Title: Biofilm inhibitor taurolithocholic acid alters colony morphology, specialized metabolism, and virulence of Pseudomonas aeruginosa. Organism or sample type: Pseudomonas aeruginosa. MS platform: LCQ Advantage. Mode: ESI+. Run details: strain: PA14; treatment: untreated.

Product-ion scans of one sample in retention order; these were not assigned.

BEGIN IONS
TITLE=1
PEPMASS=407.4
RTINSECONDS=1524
164.8 66
278.5 75
375.0 45
388.8 31
389.7 100
END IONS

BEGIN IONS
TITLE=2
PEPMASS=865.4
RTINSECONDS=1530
272.6 6
308.5 3
333.8 8
334.6 11
348.2 8
352.5 5
354.2 6
362.3 3
365.3 10
366.2 34
379.0 3
380.6 10
453.3 4
474.9 100
478.9 3
483.9 3
488.5 3
490.5 8
491.5 30
492.3 33
493.8 4
501.5 6
504.0 3
505.6 56
506.3 98
507.6 3
509.0 9
514.6 6
659.3 2
707.3 5
END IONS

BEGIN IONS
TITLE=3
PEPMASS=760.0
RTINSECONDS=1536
279.9 30
281.1 9
282.0 42
282.8 22
298.4 38
299.3 37
300.7 8
312.7 3
314.5 9
338.3 16
342.0 3
354.9 11
357.8 26
359.2 11
360.4 19
369.1 18
376.5 29
400.2 12
415.5 15
428.8 100
429.7 21
431.2 39
445.4 22
502.6 9
503.7 19
519.4 18
589.2 20
645.1 21
647.5 13
650.3 20
671.9 9
751.3 12
759.9 21
END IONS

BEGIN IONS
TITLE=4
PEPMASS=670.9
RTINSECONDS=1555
282.5 86
378.2 27
474.8 10
507.5 61
591.1 100
625.9 65
671.2 19
END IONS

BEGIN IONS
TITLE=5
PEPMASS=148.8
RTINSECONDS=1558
42.7 3
116.5 44
130.9 4
133.3 2
134.4 17
148.8 100
END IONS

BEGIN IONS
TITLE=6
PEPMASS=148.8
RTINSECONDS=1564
72.8 3
80.8 3
104.7 3
115.9 14
116.5 100
130.9 8
133.4 13
134.5 28
146.7 8
148.9 81
END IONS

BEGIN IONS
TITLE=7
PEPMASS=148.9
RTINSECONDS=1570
72.3 3
92.9 10
115.9 8
116.6 100
120.7 10
134.6 37
148.7 100
END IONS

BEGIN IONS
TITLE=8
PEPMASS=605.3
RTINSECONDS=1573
278.6 2
307.0 4
307.7 3
313.4 10
332.2 2
370.2 3
381.0 4
390.8 4
410.3 5
415.1 6
418.3 8
419.0 3
425.6 41
428.3 3
437.5 7
462.6 5
464.4 4
476.1 2
482.8 5
487.4 4
493.1 49
497.8 2
513.2 3
514.3 3
540.9 3
549.2 100
568.2 2
589.1 5
595.0 46
595.9 3
END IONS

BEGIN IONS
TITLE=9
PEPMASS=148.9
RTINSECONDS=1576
84.7 2
111.9 3
116.5 28
120.6 2
133.5 3
134.4 6
148.7 100
END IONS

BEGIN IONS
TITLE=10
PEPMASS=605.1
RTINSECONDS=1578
273.3 4
278.7 2
306.4 7
313.4 5
366.4 4
369.4 9
377.2 4
384.1 3
410.2 4
416.8 2
418.0 5
425.5 32
434.4 3
437.4 2
438.6 7
478.5 2
482.8 6
492.9 81
493.9 4
514.0 3
549.0 100
559.2 4
594.2 6
595.0 45
605.0 4
END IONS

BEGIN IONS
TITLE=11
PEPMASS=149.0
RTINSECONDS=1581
56.7 3
80.8 4
97.8 3
102.5 2
107.9 4
115.7 2
116.6 35
134.3 9
148.9 100
END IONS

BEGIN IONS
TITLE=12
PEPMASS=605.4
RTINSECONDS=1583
257.2 3
329.0 3
361.2 3
362.3 6
369.8 15
417.0 4
418.1 6
424.1 2
425.5 32
426.1 3
437.0 4
482.7 7
493.2 76
513.8 3
549.0 100
549.7 19
595.0 28
595.9 7
605.2 2
END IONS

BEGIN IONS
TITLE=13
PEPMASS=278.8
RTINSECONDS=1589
148.8 100
162.9 6
166.6 43
180.6 5
198.3 3
204.4 68
222.4 9
END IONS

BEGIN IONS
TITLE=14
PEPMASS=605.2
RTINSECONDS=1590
279.2 3
306.3 4
333.7 2
340.8 2
353.3 3
354.4 4
360.4 3
369.4 12
384.9 4
401.4 3
411.8 4
425.5 40
434.2 3
437.0 11
438.7 4
481.7 2
482.7 6
483.8 3
493.0 69
506.8 4
549.0 100
595.0 42
END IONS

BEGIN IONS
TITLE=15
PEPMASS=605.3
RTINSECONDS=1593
222.5 6
261.0 3
278.7 7
313.0 3
354.4 3
368.7 3
369.5 17
370.3 4
371.1 4
379.3 4
410.2 4
413.0 6
418.6 11
425.5 30
437.1 6
440.6 2
462.4 2
482.7 5
493.1 85
499.4 3
518.5 2
549.1 100
549.7 15
595.0 57
595.9 2
END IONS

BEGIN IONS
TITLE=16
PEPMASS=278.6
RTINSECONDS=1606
148.8 100
166.6 23
180.5 10
204.5 40
278.4 8
END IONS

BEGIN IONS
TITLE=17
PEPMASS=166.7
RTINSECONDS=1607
134.5 32
148.8 100
152.4 27
163.0 25
END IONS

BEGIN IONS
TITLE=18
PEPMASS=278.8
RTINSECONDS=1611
111.5 5
148.9 92
162.9 5
166.6 100
203.9 23
204.5 100
232.7 16
END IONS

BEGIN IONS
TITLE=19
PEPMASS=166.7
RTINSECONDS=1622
84.6 6
120.8 8
123.6 7
125.8 7
133.4 27
134.6 35
138.7 20
140.8 4
148.9 100
152.7 15
163.0 12
167.0 16
END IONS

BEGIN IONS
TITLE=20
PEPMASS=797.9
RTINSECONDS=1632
474.1 100
496.1 19
620.9 72
END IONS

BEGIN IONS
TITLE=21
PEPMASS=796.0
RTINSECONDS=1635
614.3 100
742.1 57
778.8 11
END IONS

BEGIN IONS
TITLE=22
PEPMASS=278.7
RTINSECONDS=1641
148.8 71
150.2 3
162.7 9
165.4 9
166.7 100
180.6 11
201.9 2
203.1 16
204.5 22
222.8 29
END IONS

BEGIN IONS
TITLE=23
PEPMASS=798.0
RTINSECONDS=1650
664.0 23
685.6 65
702.0 18
798.0 100
END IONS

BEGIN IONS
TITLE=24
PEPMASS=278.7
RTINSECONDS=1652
111.5 8
148.9 77
166.0 10
166.7 80
169.2 11
180.4 2
182.9 4
190.1 5
203.6 11
204.5 100
259.4 3
END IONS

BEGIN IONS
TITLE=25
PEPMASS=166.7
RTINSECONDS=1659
106.6 6
133.6 4
134.7 5
148.9 100
152.3 11
162.8 2
166.8 15
END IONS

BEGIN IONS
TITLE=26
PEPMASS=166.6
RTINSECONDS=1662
110.7 3
119.1 4
120.0 7
123.8 3
130.7 4
134.7 16
136.8 3
148.8 100
152.5 5
162.7 6
END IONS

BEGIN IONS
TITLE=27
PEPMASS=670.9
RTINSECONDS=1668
432.8 24
453.3 23
460.6 14
491.8 39
506.2 78
527.3 90
535.6 5
591.0 16
605.9 15
652.6 20
671.1 100
END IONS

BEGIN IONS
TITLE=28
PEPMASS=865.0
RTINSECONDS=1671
316.9 3
334.5 21
347.9 2
348.7 6
351.2 2
352.5 15
356.1 3
361.2 2
365.0 6
366.0 8
367.0 3
379.7 4
380.5 5
394.5 3
474.2 10
475.0 100
479.6 4
487.1 9
489.2 4
490.2 9
491.2 22
492.2 34
492.8 6
493.9 3
504.9 6
505.7 44
506.4 72
668.2 3
702.2 3
707.1 5
736.1 2
854.7 4
865.0 12
END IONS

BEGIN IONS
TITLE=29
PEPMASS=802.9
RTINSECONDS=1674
577.8 18
645.1 43
724.2 43
756.2 100
784.5 46
785.2 31
789.2 36
END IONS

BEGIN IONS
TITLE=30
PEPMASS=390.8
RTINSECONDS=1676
112.6 3
148.9 100
163.0 5
166.7 52
180.7 6
260.4 17
277.8 3
278.7 74
END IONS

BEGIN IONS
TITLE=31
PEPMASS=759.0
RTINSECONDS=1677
238.8 3
264.9 5
266.8 14
280.8 36
281.7 6
282.6 7
297.7 7
298.5 100
299.5 19
312.5 39
313.5 7
325.1 4
342.2 3
354.8 6
357.8 6
358.5 27
359.4 3
371.1 4
371.9 3
372.6 10
373.5 7
414.7 7
428.8 68
429.7 10
444.7 3
446.3 8
460.9 2
502.2 3
502.8 82
503.8 11
518.8 3
520.1 3
534.8 4
740.6 2
END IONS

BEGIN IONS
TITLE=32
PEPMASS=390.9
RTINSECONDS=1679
148.3 2
148.9 100
162.9 4
166.7 54
180.5 3
260.5 14
277.7 3
278.7 73
END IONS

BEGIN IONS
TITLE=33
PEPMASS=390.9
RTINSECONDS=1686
112.5 3
148.3 3
148.9 100
162.9 3
166.7 52
180.6 2
259.8 5
260.5 13
278.6 73
END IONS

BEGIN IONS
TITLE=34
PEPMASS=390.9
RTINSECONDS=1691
112.4 3
148.9 100
162.9 6
166.7 53
180.6 8
257.5 2
260.3 23
278.0 7
278.7 67
END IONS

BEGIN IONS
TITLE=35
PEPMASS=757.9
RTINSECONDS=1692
296.4 7
298.2 100
298.9 10
312.6 26
327.0 8
340.7 7
341.9 5
358.3 35
370.7 5
372.6 7
389.4 3
415.1 8
428.6 10
502.6 28
511.6 18
562.6 4
599.3 5
END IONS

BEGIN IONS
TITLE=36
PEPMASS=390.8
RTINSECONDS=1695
148.9 100
162.9 2
166.6 50
180.8 3
260.0 8
260.6 9
278.7 69
END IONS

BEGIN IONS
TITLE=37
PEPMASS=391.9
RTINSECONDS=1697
112.5 6
148.9 100
166.7 64
258.8 2
259.9 18
260.6 17
278.7 92
END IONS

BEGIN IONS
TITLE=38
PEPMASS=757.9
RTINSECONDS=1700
237.7 5
250.9 2
266.7 18
280.9 39
282.5 5
291.0 4
297.6 7
298.5 100
312.5 3
324.8 13
326.8 7
341.0 5
344.4 16
354.7 10
358.5 47
372.5 8
414.4 17
415.2 3
428.8 27
444.6 4
488.8 2
502.7 68
518.6 7
533.4 11
546.2 3
645.2 4
701.0 10
711.1 9
757.7 6
END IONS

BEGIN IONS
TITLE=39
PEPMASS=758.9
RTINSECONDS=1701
238.4 5
266.1 2
266.7 6
280.9 31
281.9 6
282.7 6
296.3 3
297.8 7
298.5 100
299.6 4
312.3 6
325.1 3
340.8 2
345.0 3
354.8 11
358.5 26
359.6 4
373.0 2
414.7 6
415.6 3
428.7 47
429.7 3
502.7 93
503.8 4
517.9 3
740.8 3
END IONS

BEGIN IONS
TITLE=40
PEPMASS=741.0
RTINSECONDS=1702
312.7 51
523.8 39
582.0 100
628.9 44
642.9 31
681.1 54
722.5 50
723.4 14
END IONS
